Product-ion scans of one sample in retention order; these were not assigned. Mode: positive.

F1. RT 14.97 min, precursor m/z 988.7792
(143.0702 2)
(988.7766 100)

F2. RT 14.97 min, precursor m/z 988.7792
(970.8940 100)

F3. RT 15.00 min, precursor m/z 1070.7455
(578.4736 4)
(611.4976 5)
(629.4043 46)
(643.4803 4)
(647.4239 100)
(661.5031 5)
(665.5043 3)
(905.7565 5)
(1051.8212 2)
(1052.8158 36)

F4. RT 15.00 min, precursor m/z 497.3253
(203.1029 6)
(239.0641 6)
(293.0779 10)
(373.1963 3)
(385.2713 2)
(405.4322 5)
(441.2865 100)
(479.3840 31)
(480.3411 3)

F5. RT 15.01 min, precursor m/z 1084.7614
(643.3891 23)
(647.4390 3)
(657.4256 18)
(661.4180 100)
(662.2889 3)
(671.4951 7)
(675.5237 43)
(689.4800 14)
(919.9206 3)
(937.7516 3)
(1048.7946 6)
(1052.9321 5)
(1066.8624 53)
(1067.9913 3)

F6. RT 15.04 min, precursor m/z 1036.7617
(558.3998 7)
(591.4349 4)
(609.4363 39)
(627.4812 100)
(645.5445 3)
(887.7994 4)
(905.7107 7)
(923.6306 2)
(1018.7897 31)

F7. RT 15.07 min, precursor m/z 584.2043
(237.0681 16)
(238.0675 6)
(239.0731 10)
(313.1677 2)
(373.1040 5)
(516.4183 2)
(533.7262 3)
(535.1266 100)
(565.5068 12)
(566.5451 21)

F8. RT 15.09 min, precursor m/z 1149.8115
(550.4879 8)
(699.5128 6)
(752.4509 6)
(822.1169 6)
(872.5215 6)
(893.7754 8)
(968.7231 6)
(977.7092 6)
(979.9587 5)
(1067.7185 6)
(1075.7760 8)
(1080.6527 15)
(1081.6748 10)
(1131.9733 100)

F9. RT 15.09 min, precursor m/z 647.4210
(479.2343 13)
(535.2969 81)
(591.3600 100)
(647.4217 60)

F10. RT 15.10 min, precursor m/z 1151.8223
(409.2601 5)
(739.4407 5)
(823.5172 6)
(857.7789 6)
(934.6628 14)
(1082.6212 7)
(1083.6918 13)
(1105.7902 8)
(1115.8333 10)
(1119.7837 14)
(1120.6741 7)
(1121.6899 7)
(1133.7488 100)
(1134.8801 6)

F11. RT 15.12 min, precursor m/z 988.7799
(143.0702 2)
(988.7770 100)

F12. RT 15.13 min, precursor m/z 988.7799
(970.8049 100)

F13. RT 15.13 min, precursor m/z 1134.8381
(1134.3198 11)
(1134.9609 100)

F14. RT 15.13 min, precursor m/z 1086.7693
(643.3305 17)
(644.5384 23)
(645.4802 26)
(661.4761 45)
(662.4117 100)
(663.4269 95)
(676.5347 6)
(921.8006 5)
(1018.9209 7)
(1050.6108 6)
(1054.6311 6)
(1058.8313 5)
(1068.8088 63)
(1078.1212 5)

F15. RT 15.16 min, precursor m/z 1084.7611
(625.4941 3)
(643.4794 21)
(661.4570 100)
(662.3290 2)
(675.4926 2)
(689.4916 2)
(919.6828 2)
(1066.7257 11)

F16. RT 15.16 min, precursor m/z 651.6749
(95.0852 4)
(307.1526 5)
(326.3409 61)
(376.3928 16)
(435.4322 9)
(436.4131 25)
(439.4238 20)
(481.4348 9)
(510.4872 19)
(538.3042 3)
(539.3018 5)
(591.5445 59)
(595.3671 7)
(609.5554 100)

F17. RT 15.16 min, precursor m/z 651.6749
(326.3016 100)
(510.5016 3)
(583.4539 2)
(591.6342 4)
(595.4096 3)
(609.5627 10)
(615.6414 3)
(633.5305 27)
(634.5612 3)

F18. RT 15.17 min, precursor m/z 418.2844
(152.9984 21)
(153.9973 4)
(193.0384 10)
(207.1356 4)
(271.1687 3)
(362.2219 9)
(376.3090 6)
(389.4056 9)
(390.3199 14)
(399.3795 19)
(400.3324 30)
(401.2698 16)
(402.2551 10)
(418.2847 100)

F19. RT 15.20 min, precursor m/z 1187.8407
(700.6569 6)
(703.5148 6)
(773.5503 6)
(789.5097 5)
(971.1121 6)
(1093.7749 6)
(1099.5768 7)
(1118.8812 6)
(1129.9402 8)
(1144.0496 5)
(1151.8237 19)
(1169.8209 100)
(1170.4633 12)
(1171.0675 11)

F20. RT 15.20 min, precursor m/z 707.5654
(227.1363 3)
(245.1400 16)
(358.2709 12)
(463.4191 10)
(481.4392 2)
(576.5410 16)
(594.4984 100)
(595.2042 2)
(639.3230 4)
(671.5952 4)
(679.6434 4)
(688.7460 11)
(689.6376 42)
(690.6054 2)

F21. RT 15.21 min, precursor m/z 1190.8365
(662.7167 14)
(680.5192 8)
(740.6115 7)
(874.6190 6)
(1118.7054 6)
(1120.7463 7)
(1121.7638 10)
(1122.6852 9)
(1132.6136 13)
(1146.8138 6)
(1154.8296 10)
(1158.7689 12)
(1172.8203 100)
(1173.6031 6)

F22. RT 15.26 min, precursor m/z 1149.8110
(627.3956 8)
(677.4414 8)
(719.3963 9)
(728.4088 14)
(769.5009 9)
(796.3709 9)
(870.4368 15)
(871.5665 9)
(1069.6732 9)
(1096.9966 9)
(1105.8981 9)
(1113.8503 15)
(1117.9388 12)
(1131.8381 100)

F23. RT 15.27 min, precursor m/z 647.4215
(479.2802 6)
(535.3541 15)
(591.4056 100)
(592.1180 4)
(628.8223 4)
(629.5964 12)

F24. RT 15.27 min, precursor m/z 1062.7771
(201.1230 43)
(296.1968 43)
(314.2075 37)
(397.2429 34)
(408.3816 46)
(436.3772 34)
(496.3131 29)
(505.3997 100)
(523.4109 29)
(590.4891 72)
(591.3832 45)
(609.3954 93)
(618.4808 28)
(627.4066 31)

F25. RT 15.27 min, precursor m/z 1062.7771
(558.4476 5)
(591.5002 6)
(609.4681 40)
(627.4527 100)
(628.1490 3)
(645.5058 3)
(913.8172 3)
(931.8129 5)
(1044.8121 32)
(1045.6638 3)

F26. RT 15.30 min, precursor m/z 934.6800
(381.0844 6)
(501.5035 4)
(519.4545 8)
(537.4728 100)
(726.6863 4)
(727.6238 9)
(898.7224 2)
(916.6080 15)
(917.6219 10)

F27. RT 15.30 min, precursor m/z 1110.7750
(627.4791 3)
(628.5145 8)
(629.5002 6)
(643.4407 21)
(661.3857 100)
(1034.6969 2)
(1051.8652 2)
(1052.8323 16)
(1074.8481 2)
(1078.6985 2)
(1092.7928 25)

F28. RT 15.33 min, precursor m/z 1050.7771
(496.4001 3)
(606.6933 2)
(609.4657 18)
(627.4122 100)
(628.0464 3)
(901.6849 2)
(919.8169 4)
(937.6058 2)
(1014.9281 4)
(1032.7908 24)
(1033.8273 3)

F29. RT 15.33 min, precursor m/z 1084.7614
(606.4969 3)
(625.5039 3)
(639.5458 4)
(643.4013 27)
(657.5062 37)
(661.4225 100)
(675.4247 95)
(806.1006 3)
(901.4047 3)
(919.7449 4)
(971.8185 3)
(1056.8093 3)
(1066.8185 49)
(1067.9210 4)

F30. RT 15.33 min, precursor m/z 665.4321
(401.3994 2)
(553.4042 3)
(591.4502 11)
(609.4247 35)
(647.4860 100)
(648.4535 3)

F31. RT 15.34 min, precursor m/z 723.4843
(353.2755 3)
(411.3450 5)
(429.3776 4)
(647.4302 3)
(655.4355 4)
(665.6519 3)
(677.6186 3)
(686.7657 4)
(687.6477 12)
(688.6227 2)
(695.7164 3)
(704.6346 34)
(705.6259 100)
(706.5850 8)

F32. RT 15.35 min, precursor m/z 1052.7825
(93.0573 34)
(132.1015 100)
(141.0255 32)
(227.1085 38)
(339.2934 38)
(508.9139 34)
(564.4871 34)
(661.8130 34)
(726.5441 54)
(741.2755 47)
(815.7681 32)
(1039.5925 40)

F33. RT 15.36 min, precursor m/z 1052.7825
(609.2808 8)
(610.4810 28)
(611.4127 17)
(627.4350 42)
(628.4765 85)
(629.4249 100)
(725.8148 4)
(921.8712 4)
(1008.8443 5)
(1016.8245 6)
(1021.0606 4)
(1033.9095 7)
(1034.9047 81)
(1035.7952 21)

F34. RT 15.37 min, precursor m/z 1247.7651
(556.3311 10)
(692.5509 8)
(698.4576 4)
(714.4745 4)
(733.4697 13)
(839.5979 20)
(846.5181 47)
(861.4727 4)
(952.6525 63)
(1099.6681 100)
(1161.0680 3)
(1162.0112 4)
(1229.4017 5)
(1230.0044 24)

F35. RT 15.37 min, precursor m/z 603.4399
(353.3529 4)
(409.3066 7)
(411.2763 7)
(467.3576 10)
(479.3750 9)
(517.4526 2)
(533.4756 4)
(535.3701 100)
(535.9801 3)
(567.5081 2)
(584.6954 5)
(585.5471 29)

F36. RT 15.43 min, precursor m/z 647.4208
(379.3027 5)
(423.2063 12)
(479.2659 45)
(480.3077 6)
(535.3615 58)
(536.3639 6)
(579.4611 5)
(589.4406 3)
(591.4376 100)
(605.6149 13)
(611.5331 6)
(628.7524 18)
(629.5929 60)
(630.5921 3)

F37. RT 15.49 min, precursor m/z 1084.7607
(592.4844 5)
(625.4943 4)
(643.4056 45)
(647.4692 2)
(661.4297 100)
(662.2537 3)
(675.4919 3)
(679.5027 3)
(919.8600 4)
(1066.7736 21)
(1084.7457 4)

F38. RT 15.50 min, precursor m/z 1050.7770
(591.5535 3)
(609.4226 20)
(627.4083 100)
(641.4629 5)
(919.7554 6)
(937.8383 3)
(992.9319 2)
(1014.5504 6)
(1032.8994 33)
(1033.9879 5)

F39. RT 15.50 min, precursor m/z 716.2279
(184.0730 22)
(223.0632 14)
(237.0788 66)
(264.2676 15)
(266.9986 23)
(281.0506 33)
(282.2785 34)
(285.0087 17)
(300.2883 18)
(341.0173 57)
(353.3411 15)
(355.0694 100)
(359.0282 21)
(662.6074 20)

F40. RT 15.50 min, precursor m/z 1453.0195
(1277.1177 100)
(1278.0818 92)
(1434.9120 4)

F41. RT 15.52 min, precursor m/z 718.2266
(164.0928 34)
(184.0732 17)
(237.0788 69)
(341.0176 42)
(342.0171 23)
(343.0140 37)
(355.0691 75)
(356.0703 47)
(357.0673 100)
(430.0886 17)
(431.0856 33)
(663.6178 23)
(681.6207 20)
(699.6381 17)

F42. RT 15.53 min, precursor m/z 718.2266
(355.0298 12)
(357.0283 13)
(371.1132 14)
(373.0584 11)
(429.0774 29)
(430.0856 22)
(431.0752 69)
(445.1290 17)
(447.1607 31)
(669.0642 100)
(681.7421 15)
(683.1067 66)
(699.6248 49)
(700.5946 45)

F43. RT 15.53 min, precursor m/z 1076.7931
(591.5057 4)
(609.4943 22)
(627.4438 100)
(656.7841 3)
(963.9093 3)
(1040.9114 2)
(1044.9314 4)
(1058.8665 36)
(1059.8152 5)

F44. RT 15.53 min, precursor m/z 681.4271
(569.3573 17)
(591.4479 3)
(625.4000 100)
(626.1198 4)
(639.7449 3)
(645.6715 3)
(647.4935 12)
(662.6993 6)
(663.6357 18)

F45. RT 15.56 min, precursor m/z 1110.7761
(95.9555 5)
(121.0311 5)
(422.3988 8)
(432.3802 6)
(519.4163 14)
(552.5327 5)
(604.5026 16)
(605.4036 6)
(643.3821 9)
(1110.7692 100)

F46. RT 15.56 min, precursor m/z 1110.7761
(592.3184 6)
(625.3487 6)
(643.3662 42)
(657.3574 4)
(661.4093 100)
(675.4084 7)
(945.6790 2)
(1092.7797 21)

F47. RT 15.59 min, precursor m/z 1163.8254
(625.3459 7)
(990.0264 6)
(1051.9124 6)
(1079.0078 10)
(1095.7667 8)
(1096.6306 8)
(1103.8420 7)
(1110.1613 6)
(1119.8087 6)
(1127.7600 12)
(1131.8956 15)
(1132.8300 6)
(1145.9309 100)
(1146.9105 10)

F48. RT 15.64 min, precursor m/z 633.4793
(331.2111 9)
(349.2961 14)
(441.3606 5)
(492.5721 5)
(497.4708 6)
(509.4874 10)
(547.5424 5)
(565.4197 37)
(577.3176 5)
(591.6427 11)
(597.5872 11)
(614.7429 12)
(615.5980 100)
(616.5347 5)

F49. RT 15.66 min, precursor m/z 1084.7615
(592.3652 5)
(625.4589 5)
(643.4064 40)
(647.3649 6)
(661.4231 100)
(675.4484 3)
(679.4553 2)
(919.8249 4)
(1066.7996 29)

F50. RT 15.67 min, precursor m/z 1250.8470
(533.2127 8)
(792.7441 7)
(827.3882 11)
(837.5358 38)
(838.7211 5)
(851.8680 6)
(1046.9857 5)
(1164.7302 7)
(1182.7103 7)
(1206.9474 5)
(1214.9438 10)
(1218.7192 9)
(1232.8918 100)
(1233.9121 25)

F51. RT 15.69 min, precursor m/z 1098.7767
(620.4431 3)
(625.3981 4)
(643.4061 23)
(660.8647 4)
(661.5195 100)
(671.4651 14)
(675.5125 7)
(689.4587 31)
(786.6793 4)
(985.8808 4)
(1054.9966 5)
(1062.9807 4)
(1080.8197 40)
(1081.8739 3)

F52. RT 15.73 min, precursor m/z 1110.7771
(592.3612 5)
(625.4360 4)
(643.3434 40)
(657.4516 3)
(661.3936 100)
(662.1467 3)
(675.3496 5)
(679.5259 2)
(945.7749 4)
(1052.8480 4)
(1092.7787 31)

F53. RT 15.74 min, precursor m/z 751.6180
(436.4948 2)
(605.6508 10)
(629.6454 21)
(633.6410 2)
(647.6498 100)
(648.5431 2)
(665.6330 41)
(691.7132 4)
(709.6873 46)
(733.5975 47)

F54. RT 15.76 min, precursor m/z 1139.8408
(625.4987 7)
(643.4575 18)
(644.3989 19)
(647.5119 7)
(661.3852 25)
(662.4532 22)
(853.9293 9)
(854.8192 10)
(861.4158 7)
(1071.8363 12)
(1076.0060 9)
(1103.8502 16)
(1107.9891 11)
(1121.8193 100)

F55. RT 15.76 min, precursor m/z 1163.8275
(583.3847 5)
(719.6582 9)
(734.6191 5)
(970.1053 6)
(1025.8286 6)
(1095.7360 5)
(1099.9567 6)
(1103.8175 9)
(1105.8025 7)
(1127.9869 7)
(1131.8622 14)
(1145.2952 14)
(1145.9905 100)
(1146.6675 6)

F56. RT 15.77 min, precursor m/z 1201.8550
(134.9155 81)
(153.0513 66)
(153.9515 73)
(237.0050 67)
(278.1571 70)
(326.0314 100)
(327.0914 69)
(376.2393 80)
(493.0663 77)
(789.9815 89)
(795.8501 67)
(1157.5543 77)

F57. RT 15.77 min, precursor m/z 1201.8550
(923.3990 4)
(997.4734 5)
(998.8604 4)
(1000.0955 4)
(1056.6846 5)
(1084.6523 8)
(1118.0513 4)
(1143.9148 10)
(1158.1572 7)
(1165.9203 5)
(1169.9490 6)
(1183.7941 66)
(1184.6869 5)
(1201.8633 100)

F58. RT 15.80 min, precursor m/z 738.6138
(679.5858 4)
(680.5486 10)
(701.5240 2)
(702.5808 5)
(703.5686 2)
(719.7642 24)
(720.6249 100)
(721.5524 6)

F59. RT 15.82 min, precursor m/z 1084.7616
(127.9563 5)
(150.9666 5)
(201.1256 6)
(278.8778 6)
(284.0635 6)
(284.2933 5)
(443.2450 5)
(493.4007 13)
(578.4843 11)
(597.3199 5)
(606.4893 7)
(643.3821 8)
(834.4583 6)
(1084.7524 100)

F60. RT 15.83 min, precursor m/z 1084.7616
(592.4308 5)
(615.4403 5)
(625.4957 4)
(633.4934 7)
(643.4315 43)
(647.4251 3)
(661.4268 100)
(679.3851 3)
(919.7495 4)
(1066.8038 24)

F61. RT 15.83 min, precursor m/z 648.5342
(250.1041 16)
(252.1668 6)
(421.4400 7)
(444.3863 6)
(470.3359 7)
(498.3721 7)
(507.5029 14)
(524.4409 7)
(538.4835 8)
(578.5909 6)
(592.3961 17)
(606.6183 17)
(630.5056 100)
(631.5028 8)

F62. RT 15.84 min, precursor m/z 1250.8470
(559.3862 4)
(661.4220 5)
(837.5313 15)
(858.9449 4)
(972.4437 4)
(994.4706 6)
(1081.8601 5)
(1163.9333 15)
(1165.0226 12)
(1182.7170 6)
(1215.1038 8)
(1221.8385 5)
(1232.8173 100)
(1233.9360 15)

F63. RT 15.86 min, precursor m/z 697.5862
(250.0928 10)
(252.2107 3)
(292.1261 3)
(496.4914 3)
(498.4030 5)
(552.4861 3)
(566.4870 11)
(592.5372 5)
(630.5244 11)
(648.5116 100)
(661.6704 4)
(678.6262 5)
(679.6212 25)
(680.5645 9)

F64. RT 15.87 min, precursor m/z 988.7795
(111.0438 1)
(115.0751 1)
(143.0702 2)
(988.7776 100)

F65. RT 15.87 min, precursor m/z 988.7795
(971.0278 100)

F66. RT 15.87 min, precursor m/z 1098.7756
(616.4017 11)
(634.4286 10)
(643.4772 17)
(657.5605 19)
(661.4486 85)
(671.4709 19)
(675.3486 100)
(689.5013 37)
(703.3561 9)
(766.8097 14)
(933.6887 10)
(1062.9122 13)
(1066.5973 10)
(1080.7771 92)

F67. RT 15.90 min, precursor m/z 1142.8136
(643.4011 4)
(661.4500 27)
(1084.2253 14)
(1084.8422 100)

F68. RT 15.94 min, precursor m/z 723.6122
(325.3643 2)
(337.2778 3)
(369.2206 3)
(665.7188 12)
(679.6424 2)
(686.8940 2)
(687.6865 8)
(704.9785 19)
(705.6667 100)
(706.7046 6)

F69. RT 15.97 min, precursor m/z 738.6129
(411.3952 3)
(549.4672 4)
(597.4438 3)
(675.7471 3)
(679.6628 5)
(680.4909 8)
(693.6376 6)
(701.5621 3)
(702.6370 10)
(703.6348 5)
(706.7458 4)
(719.6844 24)
(720.6300 100)
(721.6144 11)

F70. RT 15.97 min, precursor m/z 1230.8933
(1230.0337 1)
(1230.1451 1)
(1230.2819 1)
(1230.3834 1)
(1230.8936 100)
(1231.3295 1)

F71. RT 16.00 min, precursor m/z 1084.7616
(592.3921 5)
(625.4633 4)
(643.4776 41)
(661.4167 100)
(901.7704 3)
(919.7777 6)
(1066.7882 19)

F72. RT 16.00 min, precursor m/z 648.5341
(250.1299 21)
(252.1754 7)
(296.1927 7)
(377.2574 7)
(421.3976 7)
(484.3938 7)
(498.3837 9)
(524.5419 9)
(536.3838 7)
(538.5012 8)
(552.5903 8)
(592.4611 30)
(606.4943 14)
(630.5667 100)

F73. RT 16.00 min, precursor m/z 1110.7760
(592.4485 4)
(625.4018 5)
(643.4242 46)
(661.4065 100)
(675.4584 3)
(679.4255 2)
(945.8412 4)
(1092.8138 20)

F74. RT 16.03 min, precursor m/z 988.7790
(111.0437 1)
(115.0751 1)
(143.0701 2)
(988.7766 100)

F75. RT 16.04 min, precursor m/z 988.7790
(970.9184 100)

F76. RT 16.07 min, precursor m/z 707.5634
(184.0730 7)
(185.1647 25)
(199.1802 10)
(213.1596 12)
(231.1701 34)
(364.3200 8)
(376.3930 10)
(382.3315 7)
(436.4142 21)
(449.4096 100)
(477.4041 89)
(591.5446 52)
(605.5609 37)
(665.5822 42)

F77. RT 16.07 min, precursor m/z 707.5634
(231.1344 16)
(344.2455 12)
(477.4297 15)
(576.5355 13)
(590.5417 8)
(594.4822 100)
(608.4961 51)
(615.6584 4)
(633.6003 19)
(647.6068 14)
(665.6435 16)
(679.5849 6)
(688.7193 8)
(689.6309 28)

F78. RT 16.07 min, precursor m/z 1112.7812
(593.5256 6)
(594.5015 3)
(626.4889 7)
(627.5237 4)
(643.4767 25)
(644.4656 50)
(645.4890 35)
(661.4677 48)
(662.4722 100)
(663.4402 76)
(929.8286 4)
(947.9391 6)
(1094.3607 4)
(1094.9900 53)

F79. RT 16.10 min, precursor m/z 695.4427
(181.0854 3)
(237.1481 5)
(347.1762 6)
(471.1920 18)
(479.2338 3)
(509.2439 6)
(527.2548 27)
(535.2961 15)
(565.3089 4)
(583.3174 81)
(591.3591 25)
(639.3796 100)
(647.4212 16)
(695.4417 32)

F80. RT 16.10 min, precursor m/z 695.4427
(565.3834 2)
(583.3774 10)
(621.4327 7)
(639.4447 100)
(647.4632 81)
(648.1989 3)
(676.7627 7)
(677.6262 18)

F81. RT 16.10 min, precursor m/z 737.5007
(206.1214 67)
(211.2572 63)
(225.8887 66)
(248.1781 61)
(248.7931 66)
(283.2048 69)
(317.3198 67)
(333.0271 79)
(439.1881 83)
(472.6682 82)
(691.0649 80)
(719.4266 75)
(719.5224 100)

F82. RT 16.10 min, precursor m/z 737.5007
(411.2914 4)
(595.5626 4)
(596.5400 5)
(623.5759 6)
(645.6909 5)
(647.6834 4)
(679.5331 6)
(691.5750 7)
(700.5651 4)
(701.6168 12)
(705.7122 3)
(718.5756 32)
(719.5781 100)
(720.6369 6)

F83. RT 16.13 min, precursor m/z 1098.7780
(592.4467 6)
(606.5438 3)
(625.4218 6)
(643.4379 46)
(657.4304 28)
(661.4281 100)
(662.2416 4)
(675.4190 73)
(679.4470 4)
(766.7851 10)
(898.7892 8)
(933.8617 4)
(1066.9130 5)
(1080.8219 44)

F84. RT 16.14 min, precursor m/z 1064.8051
(609.4941 8)
(623.5771 18)
(627.4577 31)
(641.4421 83)
(804.4704 8)
(913.8439 5)
(928.6715 8)
(995.7971 6)
(1007.0059 9)
(1028.7642 20)
(1032.9026 7)
(1046.2524 21)
(1046.8596 100)
(1047.9064 21)

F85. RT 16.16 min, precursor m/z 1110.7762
(592.5095 4)
(625.5764 6)
(643.4202 47)
(647.4981 4)
(661.4532 100)
(927.8328 2)
(945.8243 3)
(1053.0099 7)
(1092.8704 22)

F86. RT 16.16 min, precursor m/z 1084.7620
(592.5272 3)
(625.4474 5)
(629.4702 18)
(643.4737 41)
(647.4176 34)
(661.4767 100)
(679.4720 2)
(901.8209 3)
(919.8808 3)
(1066.9346 33)

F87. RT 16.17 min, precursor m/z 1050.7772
(558.3541 6)
(591.4574 5)
(609.4413 39)
(627.4186 100)
(628.0555 2)
(645.4483 4)
(901.7618 4)
(919.7272 7)
(1032.7905 30)

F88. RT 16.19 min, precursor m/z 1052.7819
(173.1281 32)
(201.1232 46)
(296.1965 40)
(397.3858 33)
(493.3994 49)
(494.4028 81)
(495.4044 42)
(579.4911 50)
(580.4972 38)
(592.3887 51)
(593.3921 38)
(609.3962 49)
(610.3973 100)
(611.4018 64)

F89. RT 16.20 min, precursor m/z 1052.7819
(558.4171 4)
(559.4062 5)
(592.4159 4)
(593.4668 3)
(609.4483 20)
(610.4859 39)
(611.4783 28)
(627.5175 51)
(628.4771 100)
(629.4288 80)
(903.8245 3)
(921.7932 7)
(939.8056 3)
(1034.8158 50)

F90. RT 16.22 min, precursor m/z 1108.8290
(129.8919 12)
(296.1979 16)
(299.6837 12)
(314.2059 21)
(397.2442 15)
(424.3753 14)
(493.3987 53)
(496.3098 23)
(578.4930 19)
(591.3884 38)
(606.4777 20)
(609.3936 100)
(627.4072 23)
(827.1125 13)

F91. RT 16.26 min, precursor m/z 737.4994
(227.1642 8)
(255.1666 14)
(556.5126 5)
(574.5557 5)
(582.5440 72)
(595.5072 7)
(596.5129 23)
(679.6754 5)
(691.5295 5)
(700.7953 5)
(701.6395 11)
(718.6475 34)
(719.6123 100)
(720.5246 8)

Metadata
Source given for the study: soil microbial community
Acquired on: LTQ Orbitrap Velos Pro
Material: arid grassland soil
Treatment: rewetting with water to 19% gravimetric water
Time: 10 min after wet-up
Method: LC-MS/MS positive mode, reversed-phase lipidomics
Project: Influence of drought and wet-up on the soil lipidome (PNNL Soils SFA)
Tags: soil lipidomics, drought, wet-up
